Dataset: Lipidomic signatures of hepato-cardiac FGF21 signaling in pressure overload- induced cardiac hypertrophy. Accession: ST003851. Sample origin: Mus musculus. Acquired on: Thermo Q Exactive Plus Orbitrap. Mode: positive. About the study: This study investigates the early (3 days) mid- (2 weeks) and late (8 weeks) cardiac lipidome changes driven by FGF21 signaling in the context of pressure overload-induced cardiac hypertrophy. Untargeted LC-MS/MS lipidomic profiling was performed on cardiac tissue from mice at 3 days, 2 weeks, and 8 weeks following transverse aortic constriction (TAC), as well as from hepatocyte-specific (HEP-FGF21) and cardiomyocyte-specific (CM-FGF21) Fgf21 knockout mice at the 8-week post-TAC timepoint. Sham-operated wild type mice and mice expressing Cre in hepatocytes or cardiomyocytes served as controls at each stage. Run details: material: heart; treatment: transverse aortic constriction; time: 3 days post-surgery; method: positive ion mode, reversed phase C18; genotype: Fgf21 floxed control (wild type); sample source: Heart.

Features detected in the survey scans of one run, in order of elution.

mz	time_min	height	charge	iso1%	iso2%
697.525	4.79	2.3e5	1	41	-
424.487	4.80	3.2e5	-	-	-
376.269	4.80	7.6e4	-	-	-
623.503	4.81	1.4e6	1	44	9
900.554	4.81	9.9e5	-	-	-
415.977	4.81	7.3e5	3	82	-
905.514	4.81	4.7e5	1	48	12
883.532	4.81	3.8e5	1	48	17
927.496	4.81	1.4e5	1	53	-
942.606	4.81	7.2e4	1	71	-
623.463	4.83	1.7e6	2	79	-
790.537	4.83	8.9e5	1	49	13
1245.918	4.83	3.7e5	1	72	29
707.556	4.83	2.2e5	1	44	-
928.590	4.83	1.8e5	1	56	-
361.273	4.83	6.6e4	-	-	-
830.569	4.84	5.1e5	1	54	15
782.550	4.84	7.5e4	-	-	-
360.238	4.86	1.3e5	-	-	-
858.478	4.86	7.9e4	1	53	-
836.591	4.87	6.0e5	1	52	22
885.497	4.87	2.0e5	1	48	-
816.493	4.87	1.8e5	1	50	-
195.122	4.87	1.5e5	-	-	-
868.507	4.87	1.3e5	1	51	-
788.542	4.87	1.0e5	1	42	-
762.544	4.88	1.6e5	1	47	-
599.503	4.88	1.4e5	1	41	-
820.584	4.88	9.5e4	1	49	-
678.507	4.93	8.1e5	1	41	8
430.652	4.94	1.3e6	3	87	-
802.535	4.94	1.1e6	1	45	-
812.558	4.94	9.7e5	1	54	14
926.574	4.94	2.7e5	1	54	-
323.241	4.94	1.3e5	-	-	-
931.530	4.94	1.0e5	1	61	-
887.513	4.94	8.7e4	-	-	-
1289.943	4.96	7.6e5	1	80	36
649.519	4.96	3.1e5	1	44	-
909.548	4.96	9.1e4	1	49	-
323.492	4.96	8.7e4	-	-	-
870.523	4.96	7.6e4	-	-	-
818.509	4.96	7.5e4	-	-	-
468.404	4.98	4.1e5	1	27	-
838.607	4.98	3.4e5	1	52	16
822.562	4.98	1.0e5	-	-	-
723.541	4.99	1.3e6	1	46	10
836.522	4.99	1.3e6	1	56	15
858.503	4.99	1.6e5	1	47	-
739.514	4.99	9.8e4	1	45	-
337.273	5.01	5.4e5	1	22	-
339.288	5.01	5.4e5	1	23	-
790.559	5.01	3.3e5	1	40	-
448.435	5.01	3.0e5	1	28	-
766.538	5.01	2.0e5	1	45	-
195.122	5.01	1.8e5	-	-	-
795.515	5.01	1.7e5	1	41	-
773.533	5.01	1.6e5	1	41	-
806.513	5.01	1.5e5	1	57	-
774.507	5.01	9.3e4	-	-	-
518.514	5.01	7.4e4	-	-	-
912.621	5.02	3.2e5	1	67	20
818.589	5.02	1.0e5	1	58	-
705.554	5.04	5.0e5	1	46	12
870.599	5.04	2.1e5	1	55	-
892.525	5.04	9.2e4	1	54	-
762.507	5.06	3.8e5	1	50	-
812.522	5.06	2.4e5	1	60	-
808.512	5.07	3.2e5	1	51	14
719.569	5.07	1.1e5	1	35	-
766.554	5.07	8.8e4	-	-	-
834.601	5.07	8.4e4	1	55	-
816.552	5.08	1.4e6	1	53	14
884.493	5.08	7.7e4	-	-	-
911.512	5.09	1.8e5	1	52	-
814.573	5.11	6.6e5	1	52	12
842.509	5.11	3.1e5	1	57	-
706.529	5.11	1.5e5	-	-	-
894.521	5.11	1.3e5	1	50	-
1430.834	5.11	8.9e4	1	85	-
827.034	5.11	7.5e4	-	-	-
862.606	5.13	1.6e6	1	52	13
848.592	5.13	1.8e5	1	64	-
498.414	5.13	1.0e5	-	-	-
859.514	5.13	9.2e4	-	-	-
938.638	5.13	8.9e4	1	57	-
788.524	5.13	8.9e4	-	-	-
1452.816	5.13	8.5e4	-	-	-
300.144	5.13	7.3e4	-	-	-
907.475	5.13	6.7e4	1	53	-
876.559	5.14	1.4e6	1	49	-
859.532	5.14	6.5e5	1	51	13
881.514	5.14	5.1e5	1	43	16
728.522	5.14	4.3e5	1	47	-
904.590	5.14	2.9e5	1	48	16
937.663	5.14	1.2e5	1	58	-
903.495	5.14	1.1e5	1	49	-
960.652	5.14	7.5e4	1	66	-
383.330	5.14	7.0e4	-	-	-
386.254	5.14	6.8e4	-	-	-
864.589	5.15	1.5e6	1	55	20
918.606	5.15	1.2e5	1	62	-
758.473	5.17	1.5e5	1	56	-
195.122	5.17	1.4e5	-	-	-
474.284	5.17	9.1e4	-	-	-
834.527	5.18	4.9e5	-	-	-
704.522	5.20	1.4e6	1	42	-
623.503	5.20	2.3e5	1	46	-
776.521	5.20	2.2e5	1	51	-
1106.781	5.20	1.8e5	-	-	-
872.578	5.20	1.6e5	1	52	-
812.590	5.20	1.3e5	1	56	-
817.497	5.20	8.1e4	-	-	-
856.509	5.20	6.9e4	1	64	-
907.529	5.21	2.2e5	1	65	-
812.542	5.21	2.1e5	1	46	-
930.606	5.21	1.3e5	-	-	-
171.185	5.23	1.1e6	-	-	-
798.564	5.23	2.1e5	1	48	-
646.980	5.23	1.6e5	-	-	-
818.570	5.23	1.5e5	-	-	-
1291.949	5.23	8.5e4	-	-	-
764.558	5.23	6.7e4	-	-	-
645.475	5.25	1.4e6	2	75	-
430.652	5.25	7.1e5	3	66	-
888.599	5.25	3.9e5	-	-	-
1289.944	5.25	2.7e5	-	-	-
738.508	5.26	3.9e5	1	62	-
874.606	5.26	3.2e5	-	-	-
846.595	5.26	2.6e5	-	-	-
738.542	5.26	1.5e5	1	58	-
227.175	5.26	7.3e4	-	-	-
768.552	5.27	4.7e5	1	32	-
902.552	5.27	3.9e5	1	60	-
1274.311	5.27	3.1e5	1	58	-
542.565	5.27	2.2e5	1	30	-
1264.823	5.27	1.8e5	-	-	-
440.358	5.27	1.8e5	-	-	-
850.592	5.27	1.7e5	-	-	-
162.128	5.27	7.9e4	-	-	-
327.253	5.27	7.0e4	-	-	-
885.546	5.29	9.6e5	1	54	-
788.556	5.29	3.8e5	1	51	-
990.771	5.29	2.6e5	-	-	-
1274.810	5.29	2.2e5	2	80	-
1256.338	5.29	2.0e5	2	78	-
859.023	5.29	1.7e5	1	85	-
849.536	5.29	1.7e5	-	-	-
832.349	5.29	1.4e5	-	-	-
727.573	5.29	1.2e5	-	-	-
208.133	5.29	1.1e5	-	-	-
575.502	5.31	1.7e6	1	41	10
495.888	5.31	1.3e6	2	69	-
419.312	5.31	9.1e5	2	34	-
207.766	5.31	7.5e5	-	-	-
330.928	5.31	3.4e5	3	36	-
207.763	5.31	3.1e5	-	-	-
829.780	5.31	3.0e5	-	-	-
830.292	5.31	1.8e5	-	-	-
774.564	5.31	1.6e5	-	-	-
1107.784	5.31	1.5e5	-	-	-
1273.308	5.31	1.2e5	2	242	-
208.016	5.31	1.1e5	-	-	-
748.540	5.31	1.1e5	-	-	-
204.138	5.31	1.0e5	-	-	-
370.258	5.31	9.9e4	-	-	-
207.514	5.31	9.9e4	-	-	-
369.598	5.31	7.9e4	-	-	-
553.894	5.32	6.9e5	2	65	-
808.586	5.32	6.3e5	1	63	-
835.528	5.32	4.4e5	1	56	-
850.039	5.32	3.8e5	-	-	-
1267.331	5.32	2.9e5	2	108	-
947.645	5.32	1.6e5	-	-	-
1265.324	5.32	1.5e5	-	-	-
820.585	5.32	1.5e5	-	-	-
434.761	5.32	1.2e5	-	-	-
687.183	5.32	8.2e4	-	-	-
168.102	5.32	7.1e4	-	-	-
837.615	5.34	9.8e5	1	45	-
367.335	5.34	1.2e5	-	-	-
211.132	5.35	9.6e4	-	-	-
784.512	5.35	7.8e4	-	-	-
742.537	5.37	3.3e5	1	48	-
784.487	5.37	1.8e5	1	48	-
651.534	5.37	1.2e5	-	-	-
556.442	5.37	8.9e4	-	-	-
841.558	5.37	8.1e4	-	-	-
172.152	5.37	7.5e4	-	-	-
348.325	5.37	7.3e4	-	-	-
868.522	5.39	5.3e5	1	55	20
1268.335	5.39	2.6e5	-	-	-
1268.834	5.39	1.4e5	-	-	-
831.350	5.39	8.6e4	-	-	-
914.518	5.39	7.3e4	-	-	-
762.542	5.40	9.3e5	1	48	-
875.610	5.40	1.8e5	1	32	-
889.603	5.40	1.7e5	1	31	-
853.047	5.40	1.7e5	-	-	-
549.487	5.40	1.3e5	1	48	-
822.563	5.40	7.9e4	-	-	-
171.185	5.41	1.1e6	-	-	-
920.538	5.41	1.9e5	1	46	-
963.679	5.41	1.5e5	1	63	-
782.511	5.41	8.5e4	-	-	-
752.519	5.43	4.9e5	1	49	-
826.538	5.43	3.4e5	1	38	-
862.604	5.43	2.2e5	1	63	36
170.096	5.43	1.0e5	-	-	-
838.535	5.46	4.0e5	1	56	16
788.590	5.46	2.7e5	1	40	-
937.527	5.46	1.4e5	-	-	-
878.574	5.48	9.7e5	1	54	-
1034.796	5.48	8.9e5	1	73	27
861.547	5.48	4.8e5	1	43	16
345.603	5.48	3.3e5	3	76	-
883.529	5.48	3.1e5	1	41	-
838.604	5.48	2.0e5	-	-	-
637.519	5.48	1.3e5	1	36	-
920.619	5.48	8.3e4	-	-	-
358.367	5.48	6.6e4	-	-	-
711.541	5.49	4.8e5	1	42	-
703.575	5.49	1.1e5	-	-	-
914.575	5.49	9.5e4	-	-	-
820.528	5.49	9.2e4	-	-	-
195.122	5.51	1.6e5	-	-	-
716.522	5.51	1.1e5	-	-	-
226.180	5.51	9.8e4	-	-	-
881.603	5.53	2.5e5	-	-	-
810.527	5.53	1.5e5	1	59	-
841.591	5.53	1.4e5	-	-	-
165.146	5.53	6.7e4	-	-	-
721.586	5.54	4.4e5	1	44	-
867.585	5.54	4.2e5	1	58	15
844.507	5.54	1.5e5	1	42	-
712.491	5.54	1.1e5	1	43	-
677.433	5.54	8.6e4	-	-	-
895.617	5.54	7.5e4	-	-	-
882.522	5.54	6.6e4	-	-	-
814.535	5.55	1.5e6	1	52	8
850.606	5.55	7.9e5	1	56	15
839.554	5.55	5.5e5	-	-	-
623.503	5.55	4.9e5	1	46	-
909.632	5.55	4.4e5	1	61	18
923.647	5.55	3.2e5	1	59	16
599.503	5.55	2.2e5	1	39	-
778.555	5.55	1.6e5	1	49	-
765.543	5.55	1.5e5	-	-	-
722.490	5.55	8.9e4	-	-	-
867.569	5.55	8.0e4	-	-	-
694.459	5.55	7.8e4	-	-	-
344.242	5.55	7.7e4	-	-	-
834.599	5.56	6.5e5	1	52	23
1249.738	5.56	6.1e5	1	64	26
1227.757	5.56	3.6e5	1	73	28
816.553	5.56	3.5e5	1	56	-
840.588	5.56	2.7e5	-	-	-
582.472	5.56	1.2e5	-	-	-
906.600	5.59	5.5e5	1	57	20
882.602	5.59	2.4e5	1	52	-
832.486	5.59	1.5e5	1	60	-
848.578	5.59	1.4e5	1	56	-
385.346	5.59	8.8e4	-	-	-
186.196	5.59	6.8e4	-	-	-
185.165	5.59	6.6e4	-	-	-
880.584	5.61	1.1e6	1	40	-
445.367	5.61	1.1e5	-	-	-
906.577	5.61	7.1e4	-	-	-
776.560	5.63	1.5e5	-	-	-
880.563	5.63	1.4e5	-	-	-
800.591	5.63	9.0e4	-	-	-
734.570	5.63	8.7e4	-	-	-
845.439	5.63	7.8e4	1	83	-
692.522	5.64	7.3e5	1	38	-
647.503	5.64	7.1e5	1	43	-
875.626	5.64	6.2e5	1	56	-
625.519	5.64	4.3e5	1	46	-
766.539	5.64	2.2e5	1	54	-
902.574	5.64	2.2e5	-	-	-
826.477	5.64	1.3e5	1	45	-
634.540	5.64	1.0e5	-	-	-
896.616	5.64	9.6e4	-	-	-
399.346	5.64	6.9e4	-	-	-
600.468	5.64	6.8e4	-	-	-
889.642	5.66	3.1e5	-	-	-
836.542	5.66	9.0e4	1	69	-
885.547	5.66	8.3e4	-	-	-
282.278	5.66	7.5e4	-	-	-
856.566	5.68	1.6e6	1	55	17
864.621	5.68	1.1e6	1	49	15
184.073	5.68	9.6e5	1	6	-
865.569	5.68	5.0e5	1	47	-
848.543	5.68	2.0e5	1	46	-
914.638	5.68	1.4e5	1	58	-
404.409	5.68	1.1e5	-	-	-
865.549	5.68	9.6e4	-	-	-
770.560	5.68	9.0e4	-	-	-
796.528	5.68	8.1e4	-	-	-
304.175	5.68	6.7e4	-	-	-
540.447	5.68	6.6e4	-	-	-
649.519	5.69	4.1e5	1	46	12
746.512	5.69	3.6e5	-	-	-
784.585	5.69	1.9e5	1	50	-
894.603	5.69	1.4e5	-	-	-
798.564	5.69	9.1e4	-	-	-
760.513	5.69	9.0e4	-	-	-
950.666	5.69	8.9e4	-	-	-
358.258	5.69	8.5e4	-	-	-
330.263	5.69	7.2e4	-	-	-
828.550	5.71	1.6e6	1	48	-
844.524	5.71	2.2e5	1	42	-
864.602	5.71	1.3e5	1	60	-
318.315	5.71	7.1e4	-	-	-
738.507	5.73	1.5e6	1	46	11
805.540	5.73	1.9e5	-	-	-
383.029	5.73	1.5e5	-	-	-
342.212	5.73	6.5e4	-	-	-
802.537	5.74	5.5e5	1	42	-
510.370	5.74	5.0e5	3	97	-
765.052	5.74	4.4e5	1	46	-
715.575	5.74	3.2e5	1	48	-
893.600	5.74	2.1e5	-	-	-
935.647	5.74	2.0e5	1	65	-
821.585	5.74	2.0e5	-	-	-
949.663	5.74	1.9e5	-	-	-
828.534	5.74	1.5e5	-	-	-
195.122	5.74	1.4e5	-	-	-
850.250	5.74	1.3e5	1	67	54
760.488	5.74	8.0e4	-	-	-
778.537	5.75	1.0e6	-	-	-
814.606	5.75	5.7e5	1	46	14
838.606	5.75	3.8e5	1	56	-
794.509	5.75	1.0e5	-	-	-
822.527	5.76	2.1e5	1	55	-
688.491	5.76	2.0e5	1	47	-
383.280	5.76	1.5e5	-	-	-
907.617	5.76	1.2e5	1	59	-
762.507	5.78	1.6e6	1	46	10
747.517	5.78	7.4e5	1	38	11
741.552	5.78	5.3e5	1	39	-
772.528	5.78	7.2e4	-	-	-
913.528	5.78	6.7e4	-	-	-
854.567	5.80	4.8e5	1	51	-
769.499	5.80	4.7e5	1	40	-
890.638	5.80	3.2e5	1	51	-
734.578	5.80	2.1e5	1	63	-
848.637	5.80	1.8e5	1	47	-
824.577	5.80	1.1e5	-	-	-
572.524	5.80	7.8e4	-	-	-
784.490	5.80	7.4e4	-	-	-
516.331	5.80	7.4e4	-	-	-
376.269	5.80	6.8e4	-	-	-
372.274	5.80	6.6e4	-	-	-
720.497	5.82	1.1e6	1	41	10
851.634	5.82	1.9e5	-	-	-
877.625	5.82	1.8e5	-	-	-
426.321	5.82	1.7e5	-	-	-
834.621	5.82	1.4e5	1	49	-
786.527	5.82	9.9e4	1	44	-
742.479	5.82	8.1e4	-	-	-
1034.797	5.83	4.6e5	1	72	21
840.550	5.83	4.1e5	1	51	15
738.543	5.83	1.9e5	1	52	-
345.603	5.83	9.9e4	3	80	-
374.253	5.83	9.7e4	-	-	-
434.274	5.83	7.9e4	-	-	-
791.481	5.83	7.7e4	-	-	-
416.373	5.83	7.7e4	-	-	-
812.556	5.83	7.4e4	-	-	-
517.902	5.85	1.1e6	2	71	-
156.138	5.85	9.2e4	-	-	-
562.519	5.85	8.8e4	-	-	-
774.565	5.85	8.8e4	1	63	-
625.588	5.85	8.2e4	-	-	-
895.530	5.85	7.6e4	-	-	-
846.599	5.87	3.9e5	1	59	12
890.575	5.87	2.4e5	1	55	-
866.590	5.87	1.5e5	-	-	-
873.546	5.87	1.3e5	1	51	-
613.519	5.89	4.5e5	1	42	-
627.534	5.89	1.6e5	1	40	-
904.591	5.89	8.6e4	-	-	-
718.538	5.90	6.6e5	1	42	-
872.627	5.90	2.3e5	1	57	20
394.286	5.90	2.1e5	-	-	-
195.122	5.90	1.3e5	-	-	-
525.045	5.92	9.9e5	3	100	-
787.064	5.92	8.8e5	2	88	-
184.073	5.92	8.5e5	-	-	-
836.556	5.92	4.0e5	1	55	15
394.036	5.92	2.1e5	2	54	-
760.585	5.92	1.5e5	1	48	-
760.565	5.92	1.4e5	1	41	-
772.489	5.92	1.2e5	-	-	-
863.513	5.92	7.7e4	-	-	-
852.610	5.94	1.0e5	1	48	-
820.524	5.95	4.2e5	1	50	-
826.607	5.95	3.1e5	1	51	16
810.600	5.95	1.1e5	1	63	-
208.133	5.95	8.8e4	-	-	-
